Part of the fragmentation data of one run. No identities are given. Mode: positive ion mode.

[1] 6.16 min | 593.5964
1. (593.588;58)
2. (591.460;82)
3. (561.483;19)
4. (529.346;49)
5. (339.259;26)
6. (337.237;26)
7. (327.342;64)
8. (310.313;100)
9. (309.322;21)
10. (279.231;17)

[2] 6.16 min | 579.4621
1. (579.461;100)
2. (577.503;24)
3. (577.432;21)
4. (561.491;14)
5. (560.477;14)
6. (559.475;36)
7. (497.458;13)
8. (405.383;15)
9. (399.363;12)
10. (241.201;13)

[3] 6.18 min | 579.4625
1. (579.459;100)
2. (577.409;8)
3. (561.468;11)
4. (559.475;14)
5. (545.488;7)
6. (543.474;9)
7. (523.451;11)
8. (158.984;7)
9. (156.112;8)
10. (155.106;8)

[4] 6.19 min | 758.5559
1. (758.566;13)
2. (186.076;1)
3. (185.081;4)
4. (184.075;100)

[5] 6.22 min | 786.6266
1. (784.585;23)
2. (783.567;6)
3. (782.564;9)
4. (620.497;1)
5. (619.478;1)
6. (599.503;3)
7. (577.525;1)
8. (186.078;2)
9. (185.078;5)
10. (184.075;100)

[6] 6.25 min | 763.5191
1. (761.586;20)
2. (760.589;40)
3. (760.509;2)
4. (759.537;1)
5. (186.082;2)
6. (185.078;6)
7. (184.075;100)
8. (101.073;6)

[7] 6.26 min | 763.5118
1. (761.590;14)
2. (760.585;33)
3. (759.578;2)
4. (186.079;2)
5. (185.078;6)
6. (184.075;100)
7. (101.070;4)

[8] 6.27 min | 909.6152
1. (906.476;12)
2. (649.001;9)
3. (642.414;8)
4. (599.505;9)
5. (420.788;10)
6. (305.973;18)
7. (248.172;27)
8. (247.169;100)
9. (231.095;10)
10. (124.089;39)

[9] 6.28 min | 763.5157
1. (761.590;21)
2. (760.579;31)
3. (760.505;1)
4. (186.078;1)
5. (185.076;6)
6. (184.075;100)
7. (125.003;2)
8. (101.073;6)
9. (86.096;1)

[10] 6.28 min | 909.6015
1. (865.552;9)
2. (754.972;9)
3. (589.713;10)
4. (437.209;10)
5. (306.975;10)
6. (305.981;25)
7. (249.123;9)
8. (247.171;100)
9. (243.125;13)
10. (124.087;41)

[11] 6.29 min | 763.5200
1. (761.586;27)
2. (760.584;43)
3. (759.574;5)
4. (186.079;3)
5. (185.078;6)
6. (184.075;100)
7. (125.001;1)
8. (101.072;14)

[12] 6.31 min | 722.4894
1. (687.434;5)
2. (686.439;31)
3. (685.435;100)
4. (665.465;3)
5. (664.464;8)
6. (663.451;18)
7. (607.376;5)
8. (551.332;5)
9. (495.266;3)
10. (184.076;2)

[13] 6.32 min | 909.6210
1. (743.350;16)
2. (563.212;18)
3. (474.140;18)
4. (305.978;34)
5. (249.171;33)
6. (248.176;16)
7. (247.169;100)
8. (208.122;15)
9. (124.087;38)
10. (101.072;17)

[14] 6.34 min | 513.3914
1. (513.394;100)
2. (507.352;13)
3. (310.834;8)
4. (255.258;10)
5. (222.978;9)
6. (194.054;11)
7. (151.076;9)
8. (149.135;10)
9. (95.088;9)
10. (80.945;10)

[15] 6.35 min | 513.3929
1. (513.390;100)
2. (511.379;9)
3. (349.170;8)
4. (347.232;9)
5. (338.917;8)
6. (281.972;7)
7. (275.109;9)
8. (226.953;7)
9. (213.045;8)
10. (206.894;8)

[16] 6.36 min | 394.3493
1. (394.350;100)
2. (392.346;9)
3. (323.268;10)
4. (322.141;10)
5. (263.264;12)
6. (226.950;9)
7. (190.904;9)
8. (184.078;9)
9. (176.986;12)
10. (90.976;17)

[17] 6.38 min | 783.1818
1. (783.181;9)
2. (781.551;3)
3. (781.188;17)
4. (780.556;11)
5. (723.490;7)
6. (721.486;3)
7. (597.485;6)
8. (184.075;100)
9. (146.982;7)
10. (86.097;4)

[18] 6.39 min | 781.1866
1. (781.187;100)
2. (723.491;11)
3. (599.498;9)
4. (577.522;13)
5. (373.103;14)
6. (371.105;13)
7. (355.065;10)
8. (300.065;8)
9. (299.063;12)
10. (184.075;100)

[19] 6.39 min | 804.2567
1. (749.496;14)
2. (748.488;10)
3. (747.509;18)
4. (745.955;12)
5. (359.057;11)
6. (231.103;10)
7. (206.135;11)
8. (184.074;100)
9. (146.985;20)
10. (140.038;11)

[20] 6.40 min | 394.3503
1. (394.347;100)
2. (391.357;8)
3. (379.315;5)
4. (325.026;9)
5. (322.244;8)
6. (245.037;9)
7. (142.978;10)
8. (135.004;9)

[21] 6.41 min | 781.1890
1. (781.189;100)
2. (723.493;11)
3. (597.489;7)
4. (430.095;8)
5. (373.101;7)
6. (371.104;18)
7. (357.073;7)
8. (356.074;8)
9. (355.073;10)
10. (184.076;86)

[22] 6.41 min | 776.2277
1. (503.105;30)
2. (445.136;34)
3. (429.093;33)
4. (373.115;29)
5. (371.104;100)
6. (359.031;45)
7. (356.073;27)
8. (355.073;85)
9. (223.067;42)
10. (184.075;80)

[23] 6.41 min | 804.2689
1. (749.504;9)
2. (747.484;11)
3. (634.266;7)
4. (625.499;9)
5. (623.451;6)
6. (479.010;6)
7. (442.718;6)
8. (423.333;5)
9. (184.076;100)
10. (86.098;8)

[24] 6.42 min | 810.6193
1. (808.583;9)
2. (807.546;3)
3. (806.562;3)
4. (749.505;2)
5. (747.497;3)
6. (625.516;2)
7. (624.494;2)
8. (185.078;6)
9. (184.075;100)
10. (146.982;2)

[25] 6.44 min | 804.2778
1. (802.573;26)
2. (801.673;19)
3. (750.513;13)
4. (749.510;15)
5. (747.479;14)
6. (623.524;13)
7. (623.491;12)
8. (306.826;17)
9. (184.074;100)
10. (146.982;13)

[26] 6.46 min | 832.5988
1. (830.557;16)
2. (829.580;7)
3. (774.535;9)
4. (773.502;19)
5. (650.514;12)
6. (649.521;14)
7. (642.451;7)
8. (369.790;6)
9. (184.074;100)
10. (165.112;6)

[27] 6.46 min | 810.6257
1. (808.575;9)
2. (807.585;3)
3. (806.555;5)
4. (749.491;4)
5. (748.519;2)
6. (526.325;2)
7. (186.077;2)
8. (185.080;5)
9. (184.075;100)
10. (146.983;4)

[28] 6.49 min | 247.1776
1. (208.856;4)
2. (206.990;5)
3. (206.144;16)
4. (166.117;3)
5. (124.115;3)
6. (124.088;100)
7. (80.948;7)

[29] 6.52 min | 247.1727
1. (247.170;9)
2. (235.910;4)
3. (206.146;14)
4. (190.111;4)
5. (148.089;17)
6. (125.093;11)
7. (124.088;100)
8. (123.836;5)
9. (107.967;4)
10. (80.948;17)

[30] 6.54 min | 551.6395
1. (549.424;36)
2. (549.375;100)
3. (549.322;29)
4. (545.910;27)
5. (419.384;31)
6. (381.299;28)
7. (313.190;34)
8. (218.927;26)
9. (142.942;35)
10. (80.947;26)

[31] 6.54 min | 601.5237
1. (601.520;100)
2. (599.472;14)
3. (598.449;17)
4. (459.346;13)
5. (349.274;13)
6. (321.240;20)
7. (319.127;12)
8. (303.045;12)
9. (281.125;11)
10. (190.904;14)

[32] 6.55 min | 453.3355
1. (453.336;100)
2. (451.287;8)
3. (397.180;10)
4. (284.815;15)
5. (250.118;11)
6. (226.956;10)
7. (187.036;72)
8. (175.042;9)
9. (158.965;14)
10. (113.068;10)

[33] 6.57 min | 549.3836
1. (549.383;100)
2. (547.442;40)
3. (547.363;34)
4. (508.977;51)
5. (353.256;37)
6. (307.114;39)
7. (245.926;54)
8. (190.884;40)
9. (186.150;32)
10. (173.133;32)

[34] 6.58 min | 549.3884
1. (549.385;100)
2. (547.397;59)
3. (494.958;48)
4. (452.905;39)
5. (441.317;39)
6. (333.838;34)
7. (302.830;36)
8. (298.340;55)
9. (228.888;35)
10. (159.118;39)

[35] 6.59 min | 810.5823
1. (808.580;13)
2. (806.579;3)
3. (749.506;4)
4. (647.556;5)
5. (625.519;3)
6. (623.506;3)
7. (264.266;3)
8. (185.076;4)
9. (184.075;100)
10. (146.984;3)

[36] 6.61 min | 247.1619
1. (237.040;3)
2. (229.278;4)
3. (206.143;4)
4. (165.117;2)
5. (148.089;3)
6. (125.093;14)
7. (124.088;100)

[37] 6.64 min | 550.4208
1. (550.422;100)
2. (513.004;51)
3. (479.413;46)
4. (339.162;48)
5. (318.973;54)
6. (313.193;48)
7. (270.889;48)
8. (247.209;51)
9. (232.951;42)
10. (208.907;48)

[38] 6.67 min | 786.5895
1. (786.599;38)
2. (784.582;21)
3. (783.574;14)
4. (782.564;13)
5. (723.495;4)
6. (647.554;5)
7. (185.076;5)
8. (184.075;100)
9. (146.985;4)
10. (124.091;6)

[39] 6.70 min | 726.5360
1. (687.442;16)
2. (686.434;45)
3. (685.431;100)
4. (664.455;9)
5. (258.823;7)
6. (206.888;6)
7. (184.074;10)
8. (155.019;8)
9. (120.095;7)
10. (80.948;8)

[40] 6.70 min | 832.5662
1. (774.515;41)
2. (773.512;78)
3. (705.541;31)
4. (651.514;31)
5. (650.518;42)
6. (649.521;65)
7. (627.545;31)
8. (475.003;25)
9. (241.033;31)
10. (184.075;100)

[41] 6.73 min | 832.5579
1. (830.571;30)
2. (774.506;35)
3. (773.511;64)
4. (702.586;18)
5. (649.520;100)
6. (635.342;19)
7. (599.502;18)
8. (282.838;19)
9. (277.936;17)
10. (184.073;92)

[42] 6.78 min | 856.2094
1. (856.207;100)
2. (375.900;15)
3. (372.108;16)
4. (357.068;16)
5. (355.072;36)
6. (343.012;12)
7. (299.061;14)
8. (281.053;18)
9. (268.996;16)
10. (225.047;16)

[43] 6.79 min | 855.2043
1. (855.205;100)
2. (447.122;19)
3. (446.123;13)
4. (372.102;24)
5. (371.106;37)
6. (357.067;19)
7. (356.071;18)
8. (355.072;14)
9. (342.024;14)
10. (281.053;16)

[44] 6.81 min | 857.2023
1. (857.210;59)
2. (855.209;100)
3. (855.105;11)
4. (854.262;9)
5. (447.114;10)
6. (356.072;13)
7. (344.980;7)
8. (299.088;8)
9. (246.912;8)
10. (216.925;9)

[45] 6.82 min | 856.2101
1. (856.204;100)
2. (846.432;8)
3. (447.124;14)
4. (431.088;9)
5. (372.099;20)
6. (371.103;19)
7. (361.019;12)
8. (357.064;27)
9. (235.144;9)
10. (207.034;10)

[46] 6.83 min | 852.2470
1. (781.546;17)
2. (448.117;17)
3. (445.125;27)
4. (431.088;21)
5. (371.106;23)
6. (359.028;19)
7. (357.070;18)
8. (355.073;100)
9. (281.051;27)
10. (223.067;17)

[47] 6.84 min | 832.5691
1. (791.113;20)
2. (774.522;23)
3. (773.514;75)
4. (664.325;22)
5. (650.516;100)
6. (649.519;76)
7. (370.052;23)
8. (216.927;20)
9. (184.079;32)
10. (146.985;51)

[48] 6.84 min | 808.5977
1. (806.551;7)
2. (750.515;5)
3. (749.518;4)
4. (747.511;5)
5. (626.522;6)
6. (625.508;4)
7. (185.079;6)
8. (184.075;100)
9. (146.985;5)
10. (125.000;5)

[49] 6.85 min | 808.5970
1. (806.569;13)
2. (751.464;4)
3. (750.512;7)
4. (749.507;12)
5. (465.231;3)
6. (280.899;4)
7. (184.076;100)
8. (184.052;7)
9. (146.980;4)
10. (125.002;4)

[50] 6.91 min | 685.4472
1. (660.980;77)
2. (628.422;100)
3. (619.544;73)
4. (574.831;86)
5. (457.290;66)
6. (388.906;89)
7. (245.875;75)
8. (233.907;75)
9. (216.941;73)
10. (184.885;75)

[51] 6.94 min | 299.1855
1. (299.183;100)
2. (253.179;7)
3. (243.121;7)
4. (240.053;9)
5. (230.152;5)
6. (186.226;7)

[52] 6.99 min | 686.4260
1. (684.435;100)
2. (683.532;55)
3. (683.431;77)
4. (562.219;44)
5. (416.992;51)
6. (284.906;48)
7. (261.222;46)
8. (259.896;51)
9. (216.923;59)
10. (190.988;58)

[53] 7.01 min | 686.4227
1. (684.376;41)
2. (683.608;41)
3. (683.542;59)
4. (683.392;49)
5. (598.710;42)
6. (470.909;44)
7. (342.767;46)
8. (325.023;42)
9. (242.765;49)
10. (216.923;100)

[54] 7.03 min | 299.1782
1. (297.296;49)
2. (253.061;65)
3. (252.985;33)
4. (243.102;79)
5. (196.865;60)
6. (184.890;100)
7. (162.999;40)
8. (115.965;42)

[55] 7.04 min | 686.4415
1. (686.437;100)
2. (684.594;11)
3. (506.905;10)
4. (492.824;12)
5. (490.998;9)
6. (455.227;12)
7. (379.437;10)
8. (315.198;10)
9. (299.858;9)
10. (295.931;10)

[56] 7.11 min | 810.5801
1. (808.581;21)
2. (807.559;6)
3. (806.560;3)
4. (749.522;7)
5. (605.577;3)
6. (260.935;3)
7. (249.037;4)
8. (226.948;3)
9. (184.076;100)
10. (146.984;6)

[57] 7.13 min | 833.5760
1. (833.579;100)
2. (774.502;35)
3. (773.506;85)
4. (710.697;18)
5. (650.530;19)
6. (649.521;85)
7. (311.006;16)
8. (190.997;16)
9. (184.073;18)
10. (146.979;33)

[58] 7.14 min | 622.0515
1. (619.451;100)
2. (427.847;46)
3. (326.881;54)
4. (311.294;47)
5. (284.911;53)
6. (283.110;49)
7. (191.905;66)
8. (173.956;47)
9. (136.983;47)
10. (82.948;69)

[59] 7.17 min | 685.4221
1. (683.432;100)
2. (548.973;35)
3. (400.723;37)
4. (370.356;33)
5. (291.108;38)
6. (239.972;36)
7. (226.947;43)
8. (216.927;50)
9. (208.891;35)
10. (82.945;33)

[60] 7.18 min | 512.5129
1. (509.358;27)
2. (467.314;21)
3. (382.240;32)
4. (283.272;45)
5. (260.143;20)
6. (256.267;100)
7. (216.931;24)
8. (209.002;31)
9. (191.903;25)
10. (158.966;23)

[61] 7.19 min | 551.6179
1. (549.570;73)
2. (549.340;68)
3. (438.206;56)
4. (412.849;51)
5. (373.039;81)
6. (338.881;57)
7. (298.345;100)
8. (219.132;57)
9. (216.921;83)
10. (162.012;54)

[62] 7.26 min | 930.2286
1. (930.235;100)
2. (449.112;19)
3. (447.123;24)
4. (431.092;28)
5. (373.098;22)
6. (372.101;25)
7. (371.102;44)
8. (356.074;55)
9. (355.075;67)
10. (282.060;15)

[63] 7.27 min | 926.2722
1. (445.128;74)
2. (430.090;63)
3. (429.088;71)
4. (372.105;51)
5. (371.101;100)
6. (356.078;39)
7. (355.067;92)
8. (341.020;59)
9. (299.066;44)
10. (223.067;50)

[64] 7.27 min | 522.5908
1. (522.595;100)
2. (520.255;32)
3. (371.912;10)
4. (295.173;13)
5. (293.174;14)
6. (285.038;11)
7. (258.913;10)
8. (216.922;21)
9. (190.904;28)
10. (90.981;10)

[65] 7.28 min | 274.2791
1. (274.278;100)
2. (271.293;9)
3. (256.236;4)
4. (82.942;8)
5. (80.947;8)

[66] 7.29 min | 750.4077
1. (712.368;27)
2. (711.373;42)
3. (710.378;56)
4. (709.384;100)
5. (708.872;7)
6. (695.339;10)
7. (621.437;8)
8. (584.717;8)
9. (456.792;8)
10. (226.956;10)

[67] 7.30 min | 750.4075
1. (712.377;23)
2. (711.379;69)
3. (710.386;65)
4. (709.378;100)
5. (695.349;6)
6. (516.963;6)
7. (311.296;7)
8. (216.930;7)
9. (184.074;10)
10. (138.908;6)

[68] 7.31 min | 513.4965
1. (511.501;17)
2. (379.231;17)
3. (330.857;14)
4. (284.265;20)
5. (283.266;50)
6. (256.785;14)
7. (256.265;100)
8. (253.104;17)
9. (236.057;14)
10. (226.959;19)

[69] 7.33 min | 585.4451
1. (585.448;100)
2. (565.523;7)
3. (543.016;8)
4. (529.398;15)
5. (352.797;7)
6. (280.835;10)
7. (252.881;15)
8. (216.922;12)
9. (120.990;8)
10. (80.949;23)

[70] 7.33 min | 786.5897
1. (784.575;12)
2. (783.572;12)
3. (782.545;10)
4. (600.509;5)
5. (301.004;4)
6. (185.081;13)
7. (184.075;100)
8. (177.013;4)
9. (146.982;4)
10. (125.000;10)

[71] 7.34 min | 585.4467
1. (585.447;100)
2. (582.380;8)
3. (546.973;8)
4. (301.221;8)
5. (299.190;8)
6. (284.264;10)
7. (242.849;7)
8. (220.931;9)
9. (218.914;8)
10. (162.999;8)

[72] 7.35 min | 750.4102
1. (712.387;25)
2. (711.384;63)
3. (710.398;34)
4. (709.381;100)
5. (698.470;9)
6. (696.369;11)
7. (695.346;9)
8. (694.367;17)
9. (693.355;22)
10. (331.149;11)

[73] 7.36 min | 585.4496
1. (585.451;100)
2. (582.545;9)
3. (559.441;9)
4. (412.074;9)
5. (344.071;12)
6. (277.157;9)
7. (216.927;19)
8. (184.889;12)
9. (146.942;9)
10. (123.048;10)

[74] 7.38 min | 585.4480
1. (585.446;100)
2. (583.372;7)
3. (581.791;10)
4. (378.844;10)
5. (354.815;8)
6. (352.899;7)
7. (200.956;12)
8. (184.889;9)
9. (177.023;8)
10. (78.065;14)

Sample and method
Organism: Homo sapiens
Acquired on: maXis
Preparation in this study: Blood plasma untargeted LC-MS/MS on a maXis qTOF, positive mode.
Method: LC-MS/MS positive mode maXis
Clinical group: before antibiotics
Treatment: probe drugs (omeprazole, dextromethorphan, caffeine, midazolam)
Material: blood plasma
Time: 480 min after dosing
Data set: INN - Drug Metabolism Blood
